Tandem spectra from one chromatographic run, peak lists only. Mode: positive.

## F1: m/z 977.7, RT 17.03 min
n,Ion m/z,height %
1,959.8,100
2,639.5,82
3,621.6,48
4,941.8,30
5,603.6,25
6,657.6,15
7,923.7,10
8,595.6,10
9,497.5,6
10,559.6,5
11,479.5,5
12,585.5,5
13,707.6,4
14,387.3,3
15,577.7,3
16,685.7,3
17,433.4,3
18,669.6,3
19,405.5,3
20,369.4,2
21,641.7,2
22,941.2,2
23,425.3,2
24,557.3,2
25,695.7,2
26,933.7,2
27,353.5,2
28,623.5,2

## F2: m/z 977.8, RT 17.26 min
n,Ion m/z,height %
1,959.8,100
2,639.5,91
3,621.5,78
4,657.6,35
5,941.8,28
6,603.4,28
7,923.8,13
8,595.7,10
9,479.5,10
10,585.5,8
11,387.4,7
12,707.6,7
13,577.5,7
14,497.5,6
15,437.3,5
16,641.6,5
17,905.8,5
18,559.5,5
19,835.8,4
20,331.3,4
21,425.6,4
22,529.6,3
23,751.7,3
24,291.2,3
25,433.4,3
26,429.4,3
27,419.5,3
28,799.9,3

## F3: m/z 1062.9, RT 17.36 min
n,Ion m/z,height %
1,977.7,100
2,1044.6,78
3,995.6,20
4,959.8,14
5,657.5,11
6,639.6,4
7,941.7,3
8,461.5,3

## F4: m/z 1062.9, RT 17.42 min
n,Ion m/z,height %
1,977.7,100
2,1044.7,80
3,995.6,18
4,959.8,16
5,657.5,11
6,941.7,4
7,639.6,3
8,461.4,2
9,621.4,2

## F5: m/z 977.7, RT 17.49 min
n,Ion m/z,height %
1,959.7,100
2,639.6,84
3,621.5,61
4,941.7,31
5,603.5,25
6,657.6,22
7,923.8,13
8,559.6,7
9,577.6,7
10,595.6,6
11,331.3,6
12,585.6,5
13,497.5,4
14,387.5,4
15,417.4,4
16,349.3,3
17,623.8,3
18,707.4,3
19,369.4,3
20,431.5,2
21,499.6,2
22,339.2,2

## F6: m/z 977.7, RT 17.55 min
n,Ion m/z,height %
1,959.7,100
2,639.6,92
3,621.6,59
4,941.8,31
5,603.6,27
6,657.6,19
7,923.9,11
8,577.6,10
9,585.5,7
10,595.5,6
11,387.4,6
12,497.4,5
13,559.7,5
14,479.6,5
15,567.6,4
16,369.5,3
17,331.2,3
18,622.5,3
19,351.5,3
20,303.1,3
21,905.5,3
22,371.1,3
23,623.7,3
24,489.4,2
25,613.8,2
26,313.3,2
27,541.6,2
28,451.6,2

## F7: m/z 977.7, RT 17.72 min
n,Ion m/z,height %
1,959.8,100
2,639.6,99
3,621.6,62
4,941.7,33
5,603.5,19
6,657.6,19
7,595.5,11
8,923.9,11
9,577.6,10
10,497.5,9
11,707.6,7
12,585.5,6
13,479.4,5
14,387.3,5
15,567.6,3
16,451.3,3
17,385.5,3
18,605.6,3
19,369.3,3
20,669.5,3
21,835.8,3
22,443.3,3
23,781.7,3
24,453.3,2
25,461.6,2
26,559.4,2
27,331.3,2
28,695.5,2

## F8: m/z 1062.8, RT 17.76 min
n,Ion m/z,height %
1,977.7,100
2,1044.7,81
3,995.6,19
4,959.7,17
5,657.6,11
6,639.6,4
7,941.7,3
8,461.4,2

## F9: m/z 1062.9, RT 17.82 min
n,Ion m/z,height %
1,977.7,100
2,1044.7,76
3,995.6,17
4,959.7,14
5,657.6,9
6,639.6,4
7,941.6,3
8,461.5,2

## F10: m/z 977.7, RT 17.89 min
n,Ion m/z,height %
1,959.7,100
2,639.5,98
3,621.5,64
4,941.8,29
5,603.6,26
6,657.6,21
7,577.6,19
8,923.6,13
9,479.5,6
10,369.3,5
11,707.6,5
12,497.4,5
13,623.5,4
14,387.4,4
15,585.6,4
16,515.4,3
17,437.4,3
18,351.5,3
19,595.5,3
20,641.7,3
21,339.3,2
22,435.3,2
23,924.3,2
24,349.3,2
25,461.4,2
26,305.2,2
27,451.4,2

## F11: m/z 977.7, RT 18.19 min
n,Ion m/z,height %
1,639.5,100
2,959.7,81
3,621.6,52
4,941.8,27
5,657.7,16
6,923.6,14
7,603.6,13
8,595.6,11
9,577.5,7
10,387.3,7
11,479.4,6
12,497.6,5
13,707.8,4
14,369.3,4
15,585.6,4
16,685.6,4
17,559.5,4
18,331.4,3
19,513.6,3
20,641.6,3
21,707.2,2
22,379.5,2
23,515.5,2
24,905.8,2
25,453.5,2

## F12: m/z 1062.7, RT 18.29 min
n,Ion m/z,height %
1,977.8,100
2,1044.7,85
3,995.6,25
4,977.2,18
5,959.7,16
6,1044.1,11
7,657.5,11
8,639.5,5
9,941.7,3
10,461.5,2

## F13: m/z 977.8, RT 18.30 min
n,Ion m/z,height %
1,959.8,100
2,639.6,96
3,621.5,47
4,941.8,34
5,603.6,19
6,657.6,18
7,585.5,10
8,577.7,10
9,923.8,8
10,595.6,8
11,387.3,5
12,331.2,5
13,769.5,4
14,559.5,4
15,369.3,4
16,455.4,4
17,443.4,3
18,707.8,3
19,461.1,3
20,349.2,3
21,497.5,3
22,371.4,3
23,605.6,3
24,623.4,3
25,453.3,3
26,905.5,3
27,751.7,3
28,515.6,2

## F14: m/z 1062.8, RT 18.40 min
n,Ion m/z,height %
1,977.7,100
2,1044.7,79
3,995.6,18
4,959.7,15
5,657.6,11
6,639.5,4
7,941.7,3
8,461.4,2

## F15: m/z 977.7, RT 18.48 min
n,Ion m/z,height %
1,639.5,100
2,959.7,91
3,621.5,51
4,941.7,26
5,603.6,22
6,657.7,19
7,923.7,13
8,577.6,8
9,707.7,7
10,497.5,7
11,595.6,7
12,369.3,6
13,387.3,6
14,559.6,5
15,479.5,5
16,585.5,4
17,905.8,4
18,351.3,4
19,640.5,4
20,347.3,3
21,453.6,3
22,623.6,3
23,321.3,3
24,331.4,3
25,960.3,3
26,495.5,2
27,451.6,2
28,641.6,2

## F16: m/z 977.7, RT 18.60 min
n,Ion m/z,height %
1,959.8,100
2,639.5,100
3,621.5,57
4,941.8,39
5,603.6,28
6,657.6,22
7,577.5,13
8,595.6,12
9,923.7,9
10,585.6,7
11,497.5,6
12,443.4,6
13,707.7,5
14,559.7,4
15,387.4,4
16,479.5,3
17,515.3,3
18,331.5,3
19,369.4,3
20,769.6,3
21,405.4,3
22,313.3,3
23,905.5,3
24,641.6,3
25,541.5,2
26,817.4,2
27,343.3,2
28,413.3,2

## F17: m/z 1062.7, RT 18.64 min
n,Ion m/z,height %
1,977.7,100
2,1044.8,70
3,995.6,19
4,959.8,14
5,657.6,10
6,1044.2,9
7,639.5,3
8,461.4,3
9,941.7,3

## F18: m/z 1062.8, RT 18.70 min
n,Ion m/z,height %
1,977.7,100
2,1044.7,80
3,995.6,21
4,959.8,14
5,657.5,11
6,639.5,4
7,461.4,3
8,941.8,2

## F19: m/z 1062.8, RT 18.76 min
n,Ion m/z,height %
1,977.7,100
2,1044.8,81
3,995.6,20
4,959.6,15
5,657.5,11
6,639.6,5
7,941.7,3
8,461.4,2

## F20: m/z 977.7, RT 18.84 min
n,Ion m/z,height %
1,959.9,100
2,639.5,100
3,621.6,58
4,941.8,30
5,657.6,23
6,603.5,21
7,923.7,13
8,959.2,11
9,497.5,9
10,595.6,7
11,559.6,7
12,577.6,6
13,369.5,6
14,641.6,5
15,585.7,5
16,387.4,5
17,707.7,4
18,515.5,4
19,567.8,4
20,371.3,3
21,521.9,3
22,933.8,3
23,517.5,3
24,479.5,3
25,495.3,3
26,435.5,3
27,357.3,3
28,331.3,3

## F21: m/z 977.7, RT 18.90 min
n,Ion m/z,height %
1,959.7,100
2,639.6,95
3,621.6,54
4,941.8,30
5,603.6,26
6,657.6,18
7,923.7,10
8,479.5,9
9,585.5,8
10,641.8,7
11,577.6,6
12,707.5,6
13,369.3,6
14,595.6,6
15,331.4,6
16,497.2,5
17,387.4,5
18,559.5,4
19,461.5,4
20,669.6,3
21,453.6,3
22,293.2,3
23,395.5,2
24,349.4,2
25,493.5,2
26,345.3,2
27,451.5,2
28,541.5,2

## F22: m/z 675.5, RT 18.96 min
n,Ion m/z,height %
1,657.5,100
2,639.5,31
3,621.6,16
4,449.4,10
5,515.5,7
6,461.5,7
7,405.4,6
8,265.2,5
9,603.5,4
10,497.4,2
11,513.4,2
12,349.4,2

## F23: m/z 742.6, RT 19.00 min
n,Ion m/z,height %
1,675.5,100
2,657.5,65
3,449.4,11
4,639.5,10
5,461.5,4
6,689.6,4
7,707.4,3

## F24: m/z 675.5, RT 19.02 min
n,Ion m/z,height %
1,657.5,100
2,639.6,35
3,449.4,14
4,621.6,12
5,461.4,10
6,515.4,9
7,405.4,6
8,265.2,4
9,603.6,3
10,497.5,3
11,487.4,2
12,349.3,2
13,387.3,2
14,331.4,2

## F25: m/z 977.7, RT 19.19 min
n,Ion m/z,height %
1,959.7,100
2,639.6,89
3,621.6,63
4,941.7,28
5,657.6,21
6,603.6,19
7,923.8,14
8,595.6,11
9,577.6,11
10,707.6,7
11,585.5,7
12,387.3,5
13,479.5,4
14,497.6,3
15,331.4,3
16,559.6,3
17,369.1,3
18,477.3,2
19,641.7,2
20,567.6,2
21,443.4,2
22,547.5,2
23,433.5,2
24,437.4,2

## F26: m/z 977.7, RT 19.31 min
n,Ion m/z,height %
1,959.7,100
2,639.5,95
3,621.5,53
4,941.7,35
5,603.5,19
6,657.5,18
7,577.6,11
8,923.8,9
9,497.4,7
10,387.4,6
11,585.6,6
12,461.4,5
13,479.4,4
14,595.7,4
15,707.7,4
16,331.3,3
17,623.5,3
18,349.3,3
19,369.3,3
20,495.4,2
21,559.5,2
22,405.4,2
23,641.6,2
24,541.6,2

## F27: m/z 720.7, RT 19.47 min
n,Ion m/z,height %
1,505.5,100
2,671.6,19
3,417.3,18
4,545.3,15
5,223.1,15
6,265.2,15
7,415.5,12
8,327.3,10
9,703.2,9
10,309.2,9
11,461.3,8
12,355.1,7
13,653.5,7
14,243.1,6
15,239.3,5
16,263.1,5
17,221.1,4
18,399.2,4
19,311.1,4
20,219.2,4
21,371.5,3
22,481.5,3
23,459.4,3
24,285.3,3
25,323.1,3
26,507.5,3
27,289.3,2
28,551.7,2

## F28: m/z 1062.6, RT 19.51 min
n,Ion m/z,height %
1,977.7,100
2,1044.6,92
3,995.8,22
4,959.8,16
5,657.5,14
6,976.9,9
7,995.0,6
8,639.5,5
9,461.4,3
10,942.0,2

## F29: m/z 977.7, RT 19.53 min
n,Ion m/z,height %
1,639.6,100
2,621.5,78
3,959.8,48
4,941.7,26
5,603.6,20
6,497.7,18
7,313.3,16
8,641.3,13
9,657.6,12
10,585.5,9
11,559.7,9
12,337.4,8
13,395.5,8
14,577.4,8
15,725.8,6
16,385.1,6
17,595.5,6
18,923.8,6
19,769.5,6
20,547.0,6
21,351.3,5
22,323.2,5
23,495.6,5
24,897.9,5
25,443.5,5
26,529.7,5
27,623.9,4

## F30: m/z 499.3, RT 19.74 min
n,Ion m/z,height %
1,215.2,100
2,337.2,58
3,397.2,50
4,335.2,29
5,439.3,16
6,197.1,16
7,233.1,15
8,295.2,14
9,355.2,13
10,279.1,12
11,257.2,10
12,175.1,10
13,173.1,8
14,157.1,7
15,377.1,6
16,456.9,6
17,259.2,6
18,189.2,5
19,319.1,4
20,187.1,4
21,253.2,4
22,317.3,4
23,275.2,3
24,299.2,3

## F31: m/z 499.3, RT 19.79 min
n,Ion m/z,height %
1,215.1,100
2,337.2,58
3,397.2,52
4,335.2,29
5,439.3,25
6,355.1,17
7,295.2,16
8,197.1,14
9,233.1,13
10,279.2,12
11,175.1,11
12,257.2,10
13,157.0,10
14,173.1,8
15,457.0,7
16,259.2,7
17,377.2,5
18,187.1,5
19,317.2,4
20,319.2,4
21,275.2,3
22,189.2,3
23,217.2,2

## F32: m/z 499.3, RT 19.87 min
n,Ion m/z,height %
1,215.0,100
2,337.2,59
3,397.2,58
4,335.2,31
5,439.3,22
6,279.2,21
7,355.2,21
8,175.1,17
9,197.2,16
10,295.3,11
11,257.2,11
12,157.1,10
13,173.0,8
14,187.3,6
15,456.6,5
16,275.3,4
17,189.3,4
18,259.1,4
19,233.2,3
20,319.2,3
21,377.2,3
22,253.0,3

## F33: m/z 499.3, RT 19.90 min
n,Ion m/z,height %
1,215.1,100
2,337.2,64
3,397.2,55
4,439.3,28
5,335.3,22
6,355.2,16
7,295.1,15
8,197.1,14
9,233.1,13
10,279.1,13
11,157.1,9
12,257.2,8
13,175.1,6
14,456.8,6
15,317.3,5
16,377.1,5
17,275.1,5
18,187.1,4
19,173.1,4
20,319.2,4
21,171.0,3
22,457.4,3
23,259.1,3
24,217.1,2

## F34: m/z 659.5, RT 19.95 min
n,Ion m/z,height %
1,641.6,100
2,623.6,41
3,515.4,38
4,431.4,16
5,445.4,15
6,497.5,8
7,471.4,8
8,391.5,7
9,413.4,6
10,587.5,5
11,615.7,5
12,333.4,4
13,367.4,4
14,453.5,4
15,605.6,4
16,455.4,3
17,597.4,3
18,321.1,3
19,479.3,3
20,305.4,3
21,449.4,3
22,331.1,3
23,533.6,2
24,218.8,2

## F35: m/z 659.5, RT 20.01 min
n,Ion m/z,height %
1,641.5,100
2,515.4,42
3,623.5,25
4,445.4,15
5,431.5,14
6,579.7,13
7,597.5,8
8,449.5,7
9,497.5,7
10,533.4,6
11,471.5,6
12,479.4,4
13,361.5,4
14,461.5,3
15,413.5,3
16,561.8,3
17,389.7,3
18,303.2,3
19,235.3,3
20,605.8,3
21,615.7,3
22,391.6,3
23,265.3,2
24,309.0,2
25,227.1,2
26,355.5,2
27,347.2,2

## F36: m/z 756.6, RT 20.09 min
n,Ion m/z,height %
1,671.6,100
2,689.5,82
3,653.6,12
4,447.4,11
5,707.5,9
6,463.4,8
7,461.5,7
8,407.4,6
9,349.3,3
10,429.5,3
11,703.4,2

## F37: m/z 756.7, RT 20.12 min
n,Ion m/z,height %
1,671.6,100
2,689.5,97
3,653.6,14
4,447.5,12
5,463.3,10
6,707.6,9
7,461.4,7
8,407.4,3
9,429.5,3
10,545.6,2
11,635.5,2
12,675.6,2

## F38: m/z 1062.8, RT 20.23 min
n,Ion m/z,height %
1,977.8,100
2,1044.8,88
3,995.6,27
4,959.7,12
5,657.6,7
6,639.5,5
7,461.5,3
8,941.8,3

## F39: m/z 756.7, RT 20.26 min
n,Ion m/z,height %
1,671.5,100
2,689.5,93
3,447.4,12
4,463.5,12
5,653.6,11
6,707.7,10
7,635.7,6
8,407.4,6
9,461.4,5
10,429.3,4
11,349.2,3
12,672.5,2

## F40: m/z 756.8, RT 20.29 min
n,Ion m/z,height %
1,671.5,100
2,689.6,81
3,447.5,11
4,461.4,11
5,653.5,10
6,463.4,10
7,707.5,8
8,407.3,7
9,635.6,3
10,690.6,3
11,265.3,2
12,429.4,2
13,672.4,2

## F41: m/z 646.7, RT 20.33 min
n,Ion m/z,height %
1,373.3,100
2,283.2,28
3,431.3,28
4,257.2,21
5,413.3,17
6,219.1,13
7,199.2,8
8,307.1,8
9,265.2,8
10,471.3,7
11,223.0,7
12,355.2,6
13,193.4,5
14,629.4,5
15,371.4,4
16,329.3,4
17,237.3,4
18,461.6,4
19,374.2,3
20,258.4,3
21,224.1,3
22,229.0,3
23,263.0,3
24,615.2,3
25,322.8,3
26,239.2,3
27,195.1,3
28,215.1,3

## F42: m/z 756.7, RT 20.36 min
n,Ion m/z,height %
1,671.5,100
2,689.6,61
3,653.7,12
4,447.4,10
5,461.4,9
6,463.4,8
7,707.7,6
8,689.0,6
9,429.3,5
10,407.4,4
11,635.5,2
12,675.6,2

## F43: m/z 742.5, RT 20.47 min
n,Ion m/z,height %
1,657.5,100
2,675.5,65
3,449.3,23
4,639.6,18
5,461.4,12
6,621.6,5
7,643.6,4
8,531.2,4
9,389.5,3
10,349.2,2
11,407.5,2
12,693.8,2

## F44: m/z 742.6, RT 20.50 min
n,Ion m/z,height %
1,657.6,100
2,675.5,63
3,449.3,21
4,461.5,11
5,639.5,9
6,531.3,6
7,693.5,5
8,407.5,5
9,349.2,4
10,621.3,4
11,613.6,3
12,643.9,2
13,425.3,2

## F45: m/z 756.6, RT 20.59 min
n,Ion m/z,height %
1,671.6,100
2,689.4,81
3,463.5,15
4,461.5,14
5,447.5,14
6,653.5,13
7,707.6,7
8,635.6,5
9,429.5,4
10,407.5,3
11,690.1,3

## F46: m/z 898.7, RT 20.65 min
n,Ion m/z,height %
1,657.6,100
2,742.7,85
3,813.7,55
4,795.5,55
5,675.6,48
6,639.5,28
7,449.3,22
8,461.6,18
9,742.0,16
10,831.6,16
11,769.7,9
12,599.5,9
13,617.5,8
14,880.7,7
15,621.5,6
16,751.7,6
17,777.7,6
18,693.5,5
19,643.3,5
20,628.0,4
21,389.3,4
22,724.8,4
23,429.5,4
24,533.4,4
25,515.5,4
26,565.8,3
27,443.4,3
28,698.6,3

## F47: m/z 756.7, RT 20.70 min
n,Ion m/z,height %
1,671.6,100
2,689.5,86
3,447.4,30
4,653.7,14
5,461.3,10
6,707.7,10
7,407.3,5
8,389.2,4
9,463.3,3
10,672.6,3
11,349.3,3
12,576.7,3
13,635.7,3
14,529.4,2
15,429.4,2
16,479.2,2

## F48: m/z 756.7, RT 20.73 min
n,Ion m/z,height %
1,671.6,100
2,689.6,84
3,463.2,14
4,447.3,7
5,707.5,7
6,653.5,7
7,461.5,4
8,635.5,3
9,389.4,3
10,527.5,3
11,429.2,2

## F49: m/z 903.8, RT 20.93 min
n,Ion m/z,height %
1,747.6,100
2,885.7,33
3,729.6,10
4,886.8,10
5,748.6,9

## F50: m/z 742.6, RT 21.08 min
n,Ion m/z,height %
1,657.6,100
2,675.6,65
3,639.6,30
4,449.2,22
5,461.4,11
6,643.6,10
7,656.9,10
8,407.5,10
9,429.6,8
10,443.6,6
11,531.4,6
12,621.5,6
13,700.2,5
14,284.9,5
15,481.3,5
16,253.2,4
17,693.8,4
18,231.1,4
19,341.7,3
20,575.3,3
21,420.5,3
22,699.4,3
23,487.5,3
24,331.5,3
25,671.7,2

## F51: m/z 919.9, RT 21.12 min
n,Ion m/z,height %
1,763.6,100
2,764.6,40
3,901.8,39
4,902.7,8
5,745.6,6
6,746.6,6
7,875.8,4
8,870.2,4
9,507.0,4
10,883.4,3
11,748.4,3
12,677.7,3
13,887.6,2

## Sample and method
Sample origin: Celastrus orbiculatus
Instrument: Thermo LTQ
Data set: 20200424 Celastrace orbiculatus CBNU
Accession: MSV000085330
